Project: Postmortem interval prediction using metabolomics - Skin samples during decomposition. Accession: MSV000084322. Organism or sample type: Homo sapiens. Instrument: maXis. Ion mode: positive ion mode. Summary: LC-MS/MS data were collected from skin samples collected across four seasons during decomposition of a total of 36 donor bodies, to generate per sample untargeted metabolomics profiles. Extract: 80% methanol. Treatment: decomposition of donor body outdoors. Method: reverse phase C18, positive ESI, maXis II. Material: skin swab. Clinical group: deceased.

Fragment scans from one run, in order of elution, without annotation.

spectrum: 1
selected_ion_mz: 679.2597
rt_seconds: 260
mz        Abund (%)
===================
169.101   5
245.070   8
283.156   5
301.096   5
329.139   5
337.025   4
337.107   38
338.106   14
365.135   100
366.137   35
367.120   8
391.075   5
471.121   4
471.195   6

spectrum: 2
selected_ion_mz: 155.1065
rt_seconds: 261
mz        Abund (%)
===================
85.070    4
93.073    5
95.049    10
95.083    8
107.090   6
109.103   100
110.102   11
113.051   6
113.096   5
119.088   8
120.958   5
133.921   6
137.091   22
155.105   64

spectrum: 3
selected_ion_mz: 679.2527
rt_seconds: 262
mz        Abund (%)
===================
113.063   5
175.118   4
177.093   5
182.048   4
310.172   4
337.104   47
337.197   5
338.070   6
338.105   10
339.195   4
363.156   6
365.137   100
366.138   21
445.190   5

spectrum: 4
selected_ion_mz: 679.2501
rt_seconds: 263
mz        Abund (%)
===================
159.116   6
181.101   6
194.129   5
243.097   5
261.008   6
285.093   7
321.104   7
337.108   100
338.090   6
365.017   8
365.136   85
366.134   19
367.198   7
377.179   6

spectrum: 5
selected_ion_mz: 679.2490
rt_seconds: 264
mz        Abund (%)
===================
115.074   4
211.129   4
285.102   4
335.165   6
337.052   5
337.105   45
338.045   5
338.094   7
351.217   19
353.243   6
365.134   100
366.137   27
367.165   6
677.380   4

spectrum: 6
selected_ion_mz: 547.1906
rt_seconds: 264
mz        Abund (%)
===================
137.093   4
233.080   26
255.172   4
261.106   6
264.116   4
337.104   100
338.067   6
338.107   13
373.220   4
443.288   4
509.320   4
510.234   4
529.356   4
545.332   5

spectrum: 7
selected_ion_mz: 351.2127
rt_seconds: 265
mz        Abund (%)
===================
167.106   47
235.099   43
250.107   64
267.171   49
285.034   67
285.089   30
286.187   31
288.153   35
310.098   51
315.142   48
320.116   46
325.074   43
349.197   100
349.245   31

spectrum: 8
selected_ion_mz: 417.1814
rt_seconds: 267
mz        Abund (%)
===================
85.043    19
149.062   15
189.106   12
207.075   12
221.115   12
227.130   10
229.139   10
233.081   25
269.165   12
301.207   10
400.214   11
401.226   11
415.259   14
417.186   100

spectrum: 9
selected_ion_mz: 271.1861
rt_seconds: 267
mz        Abund (%)
===================
111.076   14
127.090   10
127.116   10
149.060   4
155.111   12
169.104   16
175.001   14
182.976   11
209.114   12
212.191   11
231.046   14
235.207   9
253.216   13
271.183   100

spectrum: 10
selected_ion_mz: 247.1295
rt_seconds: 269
mz        Abund (%)
===================
99.049    40
173.091   19
191.183   18
205.155   26
215.009   14
217.061   13
229.139   26
247.127   100

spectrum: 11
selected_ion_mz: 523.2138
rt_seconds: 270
mz        Abund (%)
===================
133.063   11
159.055   11
209.113   11
217.105   13
283.157   10
284.133   11
317.163   10
343.120   12
403.171   24
463.194   11
520.333   13
521.307   36
521.350   15
523.221   100

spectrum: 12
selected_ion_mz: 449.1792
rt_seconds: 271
mz        Abund (%)
===================
95.074    3
156.145   2
195.098   2
233.076   6
241.132   2
259.148   4
260.161   3
261.107   2
293.171   4
333.092   17
429.251   3
447.186   3
447.250   4
449.176   100

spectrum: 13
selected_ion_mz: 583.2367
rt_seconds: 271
mz        Abund (%)
===================
95.047    10
121.087   10
250.826   10
267.156   23
375.056   12
463.206   14
464.186   11
464.227   10
523.190   14
523.229   19
537.305   10
580.360   17
581.337   17
583.232   100

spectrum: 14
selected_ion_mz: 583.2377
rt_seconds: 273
mz        Abund (%)
===================
201.132   14
261.103   14
267.150   29
283.136   17
343.140   11
355.192   11
403.167   21
440.312   11
463.188   16
492.708   10
523.212   30
524.225   11
581.371   19
583.230   100

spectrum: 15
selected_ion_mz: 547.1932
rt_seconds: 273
mz        Abund (%)
===================
121.066   6
123.078   5
133.974   5
228.136   5
233.078   21
234.091   6
237.151   5
261.108   9
335.181   5
337.102   100
338.100   19
339.105   11
409.272   5
511.284   6

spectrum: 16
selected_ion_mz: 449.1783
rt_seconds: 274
mz        Abund (%)
===================
125.103   8
149.027   9
183.101   8
189.086   10
229.075   19
229.136   8
274.147   8
282.086   9
293.179   12
327.146   8
379.236   8
429.251   10
447.241   12
449.183   100

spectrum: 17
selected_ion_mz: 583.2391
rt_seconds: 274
mz        Abund (%)
===================
127.078   19
179.046   12
201.134   17
249.156   19
251.134   14
267.150   14
343.162   15
463.168   20
463.196   26
523.201   25
524.203   13
580.316   20
581.355   21
583.237   100

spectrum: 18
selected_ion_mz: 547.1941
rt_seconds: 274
mz        Abund (%)
===================
211.135   5
233.074   19
233.129   5
261.106   12
266.128   6
283.155   6
327.221   5
337.104   100
338.110   27
339.111   6
346.238   7
351.190   6
529.315   6
545.148   6

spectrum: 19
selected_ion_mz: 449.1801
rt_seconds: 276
mz        Abund (%)
===================
89.062    27
105.036   16
149.024   74
149.061   100
150.063   14
193.086   58
194.085   14
237.075   22
238.082   7
327.142   8
341.098   21
342.102   10
429.237   10
449.182   44

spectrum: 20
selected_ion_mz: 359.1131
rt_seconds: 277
mz        Abund (%)
===================
121.028   10
149.007   16
149.057   93
163.079   100
164.051   14
164.079   22
184.110   15
193.049   98
194.001   11
194.054   15
257.182   11
259.086   10
297.206   10
316.209   11

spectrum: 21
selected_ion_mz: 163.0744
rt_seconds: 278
mz        Abund (%)
===================
105.034   69
106.044   10
121.018   6
163.072   100

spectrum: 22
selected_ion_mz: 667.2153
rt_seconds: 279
mz        Abund (%)
===================
103.038   10
124.084   10
160.988   14
191.139   10
316.199   9
337.039   12
337.103   43
337.183   10
353.036   13
353.099   100
353.232   9
354.074   10
354.108   18
365.138   9

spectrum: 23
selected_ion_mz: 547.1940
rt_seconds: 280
mz        Abund (%)
===================
139.050   4
171.104   4
233.081   12
235.110   5
248.181   4
261.107   12
285.003   4
325.108   4
336.187   4
337.105   100
338.107   16
513.276   5
545.252   5
545.317   6

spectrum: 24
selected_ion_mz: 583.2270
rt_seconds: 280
mz        Abund (%)
===================
155.108   49
261.109   54
267.171   100
330.133   46
337.106   49
345.057   46
389.248   49
403.158   63
463.190   44
523.198   98
524.223   71
547.237   47
581.190   56
581.334   89

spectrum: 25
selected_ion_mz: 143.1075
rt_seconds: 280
mz        Abund (%)
===================
83.092    15
97.100    22
113.970   16
143.111   100

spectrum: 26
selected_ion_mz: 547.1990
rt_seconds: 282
mz        Abund (%)
===================
149.066   8
233.048   6
233.078   5
234.056   7
261.117   12
286.160   6
293.136   7
335.167   5
335.193   7
337.105   100
338.111   14
447.229   5
544.210   8
545.318   9

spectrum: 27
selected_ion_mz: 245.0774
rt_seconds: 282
mz        Abund (%)
===================
102.064   87
163.035   56
163.069   100
187.090   50
193.152   45
197.125   49
203.056   51
227.132   42

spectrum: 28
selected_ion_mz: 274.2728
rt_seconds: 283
mz        Abund (%)
===================
153.089   29
196.954   100
217.099   47
221.075   54
238.189   73
255.219   64
256.271   90
267.089   36

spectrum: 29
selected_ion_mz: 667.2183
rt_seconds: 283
mz        Abund (%)
===================
248.063   3
335.081   3
335.181   11
335.226   6
336.183   6
337.103   100
338.105   9
339.110   4
353.022   5
353.062   15
353.099   49
354.095   17
609.259   20
665.396   6

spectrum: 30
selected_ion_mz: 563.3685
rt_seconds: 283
mz        Abund (%)
===================
149.051   3
261.107   4
262.114   4
325.201   4
337.102   5
353.096   24
372.180   4
373.164   4
381.205   3
445.269   3
525.293   4
561.333   6
561.413   4
563.372   100

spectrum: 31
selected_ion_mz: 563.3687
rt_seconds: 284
mz        Abund (%)
===================
163.076   5
181.053   4
185.087   6
227.127   14
261.089   5
261.107   6
353.070   7
373.182   5
415.238   5
505.280   5
561.084   7
561.342   5
561.357   5
563.371   100

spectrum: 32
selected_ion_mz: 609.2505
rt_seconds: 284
mz        Abund (%)
===================
124.084   14
261.098   17
265.150   12
277.172   18
293.177   15
309.139   15
325.230   14
365.133   14
486.293   11
489.217   22
549.229   30
550.219   15
607.336   14
609.248   100

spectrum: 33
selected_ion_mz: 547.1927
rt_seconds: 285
mz        Abund (%)
===================
149.031   5
227.117   6
233.078   12
251.198   4
254.173   5
269.117   5
278.232   5
337.104   100
338.099   22
338.233   4
339.102   6
513.289   5
545.320   8
545.378   6

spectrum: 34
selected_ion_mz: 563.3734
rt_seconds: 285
mz        Abund (%)
===================
167.084   8
181.056   7
227.125   7
321.168   8
324.182   10
337.100   12
373.204   12
392.157   8
397.231   19
509.208   7
547.319   7
560.349   8
561.343   12
563.371   100

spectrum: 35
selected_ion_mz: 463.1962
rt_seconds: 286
mz        Abund (%)
===================
119.082   8
189.120   9
217.199   8
225.152   11
245.134   10
275.091   9
419.116   12
423.042   8
430.278   10
448.263   9
461.181   8
461.246   10
461.312   11
463.192   100

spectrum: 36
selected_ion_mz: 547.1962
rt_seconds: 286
mz        Abund (%)
===================
213.116   9
233.074   9
245.135   9
337.001   8
337.103   100
338.101   19
355.207   11
359.206   7
373.220   17
387.203   7
401.214   7
511.293   7
529.301   13
545.294   7

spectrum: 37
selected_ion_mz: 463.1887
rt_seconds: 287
mz        Abund (%)
===================
121.067   2
183.094   2
265.145   3
280.211   2
289.134   3
321.098   2
330.179   3
345.243   2
346.967   2
347.104   11
411.258   2
461.229   4
461.250   4
463.194   100

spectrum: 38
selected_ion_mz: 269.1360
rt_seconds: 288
mz        Abund (%)
===================
85.033    15
107.063   19
111.047   15
149.057   19
155.100   14
163.066   17
164.148   17
206.201   16
209.095   17
211.097   19
226.037   18
265.062   26
267.171   19
269.140   100

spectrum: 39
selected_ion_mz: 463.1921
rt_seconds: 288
mz        Abund (%)
===================
153.091   3
165.126   3
182.972   3
225.171   3
233.066   8
238.041   3
245.150   3
261.108   4
283.140   3
347.107   11
348.101   4
461.211   3
461.296   5
463.191   100

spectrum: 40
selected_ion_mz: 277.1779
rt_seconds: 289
mz        Abund (%)
===================
109.044   10
109.099   13
135.124   11
136.072   10
145.104   10
160.072   12
163.083   11
163.153   8
169.085   9
195.142   8
243.202   7
250.172   8
261.224   7
277.181   100

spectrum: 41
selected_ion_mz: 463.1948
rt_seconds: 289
mz        Abund (%)
===================
123.023   5
149.145   4
163.044   4
205.084   4
243.081   6
340.199   5
347.106   10
363.240   5
375.204   4
426.248   5
443.272   9
461.298   11
461.337   4
463.195   100

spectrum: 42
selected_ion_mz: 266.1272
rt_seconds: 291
mz        Abund (%)
===================
117.020   46
163.076   41
172.975   57
174.088   38
182.032   61
183.040   46
194.099   39
209.002   100
219.038   99
220.026   37
220.057   50
237.067   81
247.147   50
248.157   86

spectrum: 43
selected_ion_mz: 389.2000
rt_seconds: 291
mz        Abund (%)
===================
124.076   25
149.064   26
153.984   32
153.999   32
219.047   46
238.092   46
247.038   29
266.126   100
285.073   26
307.001   50
321.091   32
321.124   53
351.161   28
363.062   40

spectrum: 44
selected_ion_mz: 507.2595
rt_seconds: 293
mz        Abund (%)
===================
99.044    11
105.032   4
162.124   3
213.067   4
252.127   4
261.110   100
262.114   13
263.119   6
265.186   4
269.139   9
416.307   4
472.369   4
504.300   4
505.313   7

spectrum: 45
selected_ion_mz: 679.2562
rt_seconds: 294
mz        Abund (%)
===================
163.082   3
191.115   3
204.140   4
225.136   3
335.213   4
337.104   54
338.109   10
365.026   4
365.086   17
365.136   100
366.137   18
367.131   4
435.196   3
498.307   3

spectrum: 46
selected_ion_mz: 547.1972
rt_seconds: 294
mz        Abund (%)
===================
233.071   28
261.082   7
261.111   8
301.111   6
337.012   10
337.105   100
337.225   6
338.107   16
389.221   7
402.228   5
491.284   5
544.317   5
545.275   6
545.348   6

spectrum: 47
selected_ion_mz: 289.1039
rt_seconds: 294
mz        Abund (%)
===================
113.092   16
115.036   23
130.128   28
137.133   24
151.081   14
167.109   25
213.135   23
219.090   16
233.172   15
253.108   17
265.070   19
267.101   17
272.223   16
289.106   100

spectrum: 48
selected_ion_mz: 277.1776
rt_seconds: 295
mz        Abund (%)
===================
93.066    40
95.086    50
129.092   29
135.080   64
151.114   43
163.114   41
177.125   32
189.106   36
195.102   29
219.115   40
222.124   29
261.128   36
261.188   100
261.227   61

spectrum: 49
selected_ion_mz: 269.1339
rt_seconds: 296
mz        Abund (%)
===================
95.085    26
105.016   13
105.031   16
161.130   13
163.052   12
163.077   17
182.124   12
184.142   12
196.115   13
217.074   17
249.189   15
251.070   12
251.206   19
269.135   100

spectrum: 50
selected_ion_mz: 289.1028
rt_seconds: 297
mz        Abund (%)
===================
105.032   5
123.032   7
134.109   5
147.069   4
165.112   9
181.051   7
185.135   6
211.139   7
239.009   6
241.747   5
247.023   8
271.140   6
285.104   5
289.103   100

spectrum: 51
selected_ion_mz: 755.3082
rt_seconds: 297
mz        Abund (%)
===================
95.052    11
181.070   7
183.112   11
253.158   17
515.229   8
575.259   16
576.257   8
635.248   14
635.283   7
695.297   24
696.236   9
696.284   16
753.403   6
755.308   100

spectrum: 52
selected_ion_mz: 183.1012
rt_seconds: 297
mz        Abund (%)
===================
155.042   84
159.966   70
164.114   84
165.161   74
177.936   100

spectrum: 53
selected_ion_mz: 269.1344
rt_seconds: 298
mz        Abund (%)
===================
105.033   10
143.093   9
159.024   6
163.071   7
164.154   7
199.089   9
209.057   7
211.096   8
228.114   5
229.177   8
234.981   6
251.187   5
267.154   6
269.133   100

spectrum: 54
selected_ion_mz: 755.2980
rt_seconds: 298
mz        Abund (%)
===================
195.113   18
211.112   7
233.083   8
253.152   12
313.162   6
365.147   7
395.181   8
447.235   7
455.158   6
575.247   12
635.278   7
695.296   20
696.305   8
755.308   100

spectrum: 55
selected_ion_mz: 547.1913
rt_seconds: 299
mz        Abund (%)
===================
83.049    7
227.130   8
229.195   7
233.073   29
234.079   7
235.126   7
251.132   9
261.120   10
336.992   9
337.103   100
338.102   23
529.275   11
545.252   12
545.338   14

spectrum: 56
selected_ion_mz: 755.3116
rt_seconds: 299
mz        Abund (%)
===================
207.103   8
253.159   14
365.131   9
391.205   9
455.195   10
457.150   9
575.244   15
635.279   12
695.251   11
695.307   14
696.260   8
696.304   12
711.955   14
755.310   100

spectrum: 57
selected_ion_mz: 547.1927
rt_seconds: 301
mz        Abund (%)
===================
149.049   7
233.075   7
261.113   15
285.129   7
299.166   8
307.029   12
307.095   69
308.100   23
309.084   6
337.103   100
338.104   15
339.105   7
513.140   6
545.341   8

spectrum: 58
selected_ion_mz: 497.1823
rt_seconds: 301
mz        Abund (%)
===================
99.028    10
136.104   12
153.081   11
153.123   9
215.144   11
261.112   98
271.061   10
293.214   13
337.106   22
369.184   10
397.250   9
494.340   12
495.294   9
497.183   100

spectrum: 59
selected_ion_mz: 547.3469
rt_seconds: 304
mz        Abund (%)
===================
125.096   10
189.109   11
217.145   9
233.074   28
337.103   100
338.102   11
359.238   21
369.224   19
387.238   34
388.237   16
511.329   8
511.356   8
529.341   28
545.331   11

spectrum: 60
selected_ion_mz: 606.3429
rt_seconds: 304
mz        Abund (%)
===================
245.139   27
254.146   18
261.107   75
337.105   38
365.052   21
365.103   23
365.137   100
365.205   21
366.115   43
366.131   36
415.240   22
571.323   36
572.312   24
589.313   23

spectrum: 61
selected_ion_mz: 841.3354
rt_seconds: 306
mz        Abund (%)
===================
221.139   6
241.159   6
279.152   7
279.174   8
340.207   8
421.179   7
481.217   6
601.202   7
721.299   7
721.339   6
781.315   24
781.361   8
782.341   7
841.347   100

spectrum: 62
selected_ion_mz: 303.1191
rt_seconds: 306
mz        Abund (%)
===================
173.131   6
175.142   11
183.106   8
223.122   6
229.077   6
233.078   12
247.207   8
267.179   5
267.295   4
285.195   8
285.230   8
287.167   6
303.119   100

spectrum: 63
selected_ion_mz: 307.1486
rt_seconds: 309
mz        Abund (%)
===================
99.067    17
109.091   23
119.084   23
125.100   15
158.105   15
191.026   16
249.088   18
253.153   22
257.128   25
263.068   20
263.197   25
290.199   17
291.196   100
305.174   15

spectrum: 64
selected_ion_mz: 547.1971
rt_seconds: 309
mz        Abund (%)
===================
97.104    4
105.033   7
149.136   5
220.983   6
233.080   11
289.700   4
296.098   5
337.108   100
338.072   7
338.106   24
415.242   4
544.271   5
545.250   4
545.320   7

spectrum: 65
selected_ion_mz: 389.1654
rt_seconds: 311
mz        Abund (%)
===================
81.006    14
93.072    14
149.006   18
174.958   13
177.027   14
186.097   11
191.150   12
233.079   47
256.215   13
284.020   16
330.034   13
339.206   14
343.140   12
389.170   100

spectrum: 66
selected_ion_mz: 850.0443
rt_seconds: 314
mz        Abund (%)
===================
247.908   5
339.931   5
359.912   6
359.951   7
385.204   6
431.944   5
543.911   7
595.292   6
675.912   6
676.009   11
808.008   100
808.949   8
808.997   20
850.047   36

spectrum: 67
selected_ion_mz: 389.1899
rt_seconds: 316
mz        Abund (%)
===================
111.086   6
139.057   7
163.074   8
173.933   6
181.007   7
190.960   9
207.063   11
208.073   8
269.210   7
341.123   11
359.134   12
366.151   6
367.913   6
389.190   100

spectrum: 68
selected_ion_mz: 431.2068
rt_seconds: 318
mz        Abund (%)
===================
118.087   32
149.058   29
163.071   19
176.085   18
221.113   25
239.128   27
244.214   19
265.145   100
266.151   41
283.022   19
293.166   20
343.161   44
393.265   19
415.200   24

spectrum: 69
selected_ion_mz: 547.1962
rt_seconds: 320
mz        Abund (%)
===================
169.093   10
190.107   9
195.119   6
233.083   31
257.096   7
331.238   7
335.159   8
335.215   27
336.213   8
337.101   100
338.110   22
339.108   7
545.325   19
545.367   10

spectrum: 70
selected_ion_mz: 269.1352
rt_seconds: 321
mz        Abund (%)
===================
149.072   27
157.049   21
163.112   24
170.102   34
211.098   22
219.034   31
239.034   24
247.079   31
250.147   15
250.200   14
251.215   28
267.160   21
267.192   20
269.137   100

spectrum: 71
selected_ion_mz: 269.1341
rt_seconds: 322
mz        Abund (%)
===================
105.036   27
169.102   20
207.103   17
215.181   19
223.192   12
237.058   17
240.268   8
251.187   27
252.224   18
253.182   18
267.158   40
269.137   100

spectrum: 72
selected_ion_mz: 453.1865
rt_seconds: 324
mz        Abund (%)
===================
105.033   8
109.067   7
125.087   9
149.114   9
158.089   8
175.150   8
183.094   7
233.077   8
299.098   8
324.172   8
337.177   8
437.216   9
451.135   8
453.188   100

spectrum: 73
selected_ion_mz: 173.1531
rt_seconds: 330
mz        Abund (%)
===================
89.055    22
155.108   18
173.150   100

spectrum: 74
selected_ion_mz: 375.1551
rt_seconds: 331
mz        Abund (%)
===================
105.032   15
118.050   4
149.019   6
149.059   100
150.057   14
163.080   7
169.091   3
218.108   4
265.113   3
273.090   3
283.248   3
303.113   3
315.117   5
359.205   3

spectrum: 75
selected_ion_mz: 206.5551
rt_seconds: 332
mz        Abund (%)
===================
105.033   100
106.010   10
106.023   13
160.978   8
160.995   10
176.998   10
178.995   9
179.013   12
185.030   10
187.929   8
189.123   9
196.990   8
197.013   9
199.024   13

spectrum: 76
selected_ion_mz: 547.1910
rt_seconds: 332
mz        Abund (%)
===================
149.060   7
203.112   4
217.146   5
233.074   11
234.079   4
305.071   4
337.024   4
337.106   100
338.110   21
339.109   4
375.184   4
545.210   6
545.274   8
545.330   8

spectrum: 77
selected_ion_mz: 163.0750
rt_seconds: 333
mz        Abund (%)
===================
95.050    9
105.033   21
163.073   100

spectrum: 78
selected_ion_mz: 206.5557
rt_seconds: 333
mz        Abund (%)
===================
105.033   100
106.038   32
165.122   15
189.127   16
191.047   11
197.009   21
201.015   9

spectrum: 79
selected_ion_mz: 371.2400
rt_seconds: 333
mz        Abund (%)
===================
115.077   11
125.098   24
149.034   11
149.059   46
193.109   12
203.126   12
211.081   9
223.164   12
227.131   18
235.154   9
284.018   9
311.154   11
313.202   14
371.242   100

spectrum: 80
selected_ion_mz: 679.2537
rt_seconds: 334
mz        Abund (%)
===================
149.062   5
245.228   2
263.234   3
337.053   6
337.104   59
338.111   8
363.107   4
365.039   2
365.133   100
366.139   25
367.119   2
367.147   3
498.316   2
677.412   4

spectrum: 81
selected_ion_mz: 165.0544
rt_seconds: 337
mz        Abund (%)
===================
105.010   9
105.034   10
106.040   14
121.028   8
123.083   7
165.057   100

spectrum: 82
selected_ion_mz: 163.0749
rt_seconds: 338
mz        Abund (%)
===================
105.033   55
163.075   100

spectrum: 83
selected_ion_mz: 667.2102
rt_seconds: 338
mz        Abund (%)
===================
133.088   13
179.145   8
211.099   16
243.152   8
261.114   9
337.102   100
338.108   12
353.091   13
353.147   10
355.128   9
355.166   10
665.237   13
665.385   11
665.427   18

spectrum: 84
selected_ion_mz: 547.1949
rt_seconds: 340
mz        Abund (%)
===================
233.079   12
267.237   4
333.129   5
337.055   9
337.103   100
338.105   28
339.112   10
387.148   4
424.193   3
447.225   3
544.310   4
545.181   16
545.308   13
545.360   11

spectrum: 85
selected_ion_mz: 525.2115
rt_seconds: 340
mz        Abund (%)
===================
105.034   100
108.094   37
119.057   41
157.082   35
253.149   46
261.113   98
262.116   35
305.094   82
312.220   38
333.143   36
357.129   48
389.136   35
409.099   40
409.131   72

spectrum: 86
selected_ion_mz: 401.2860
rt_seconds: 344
mz        Abund (%)
===================
163.076   8
187.026   2
199.062   2
215.016   2
228.104   3
233.078   3
285.135   2
289.086   3
342.153   2
345.138   11
346.148   3
399.263   2
399.305   5
401.288   100

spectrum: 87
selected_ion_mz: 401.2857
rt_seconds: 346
mz        Abund (%)
===================
85.066    4
142.086   3
149.066   5
163.075   6
173.111   4
209.114   3
239.047   3
246.059   3
277.034   3
309.257   3
312.066   4
385.257   4
399.277   5
401.281   100

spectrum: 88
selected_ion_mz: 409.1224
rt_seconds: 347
mz        Abund (%)
===================
99.082    29
105.039   29
108.068   23
125.095   31
149.102   46
220.127   23
263.085   30
265.108   23
295.212   33
317.188   31
387.261   31
407.147   57
407.235   23
409.120   100

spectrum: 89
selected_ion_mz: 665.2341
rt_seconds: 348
mz        Abund (%)
===================
165.084   7
170.095   9
247.072   7
337.049   14
337.108   70
338.100   17
349.196   8
351.118   100
352.126   20
365.129   8
645.447   8
662.351   9
663.324   16
663.428   46

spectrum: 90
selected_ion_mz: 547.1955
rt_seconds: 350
mz        Abund (%)
===================
119.085   7
197.006   7
222.119   7
227.123   8
233.058   16
234.057   8
261.071   11
261.106   31
293.202   8
337.101   100
338.108   31
520.137   7
544.415   7
545.331   15

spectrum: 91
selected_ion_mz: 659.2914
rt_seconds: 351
mz        Abund (%)
===================
149.059   8
149.089   5
261.102   5
277.219   5
289.119   15
313.100   5
337.100   18
345.179   100
346.181   25
349.139   6
359.198   5
415.253   6
459.240   6
642.397   6
